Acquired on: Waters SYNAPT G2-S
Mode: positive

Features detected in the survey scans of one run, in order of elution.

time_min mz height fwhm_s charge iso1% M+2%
5.47 299.128 2.9e3 20 - - -
5.47 377.090 2.9e3 20 - - -
5.47 407.132 2.2e3 12 - - -
5.47 217.084 1.9e3 12 - - -
5.47 141.959 1.1e3 70 - - -
5.47 125.987 9.7e2 287 - - -
5.47 331.063 9.5e2 25 - - -
5.47 377.122 5.6e2 20 - - -
5.47 192.926 4.8e2 40 - - -
5.47 135.993 3.9e2 48 - - -
5.53 359.081 1.4e3 20 - - -
5.53 199.112 1.3e3 37 - - -
5.53 219.060 1.2e3 20 - - -
5.53 227.107 1.0e3 25 - - -
5.61 195.137 2.3e3 29 - - -
5.61 213.128 1.1e3 17 - - -
5.61 182.059 8.8e2 74 - - -
5.61 346.258 8.2e2 17 - - -
5.61 171.150 7.9e2 17 - - -
5.61 325.056 4.9e2 32 - - -
5.75 486.231 2.3e3 20 - - -
5.75 269.137 1.5e3 24 - - -
5.75 415.157 6.8e2 29 - - -
5.81 210.054 3.0e3 12 - - -
5.81 183.118 2.9e3 24 - - -
5.81 152.986 2.6e3 12 - - -
5.81 169.102 2.0e3 45 - - -
5.81 253.122 1.4e3 37 - - -
5.81 130.050 1.1e3 29 - - -
5.81 271.133 1.0e3 37 - - -
5.87 473.200 2.4e3 20 - - -
5.95 372.238 3.2e3 21 - - -
5.95 229.143 2.9e3 38 - - -
5.95 236.168 9.2e2 34 - - -
5.95 847.436 7.8e2 21 - - -
6.01 299.201 3.1e3 38 - - -
6.01 201.164 2.6e3 22 - - -
6.01 387.200 2.3e3 13 - - -
6.09 401.178 2.5e3 17 - - -
6.09 427.157 2.2e3 24 - - -
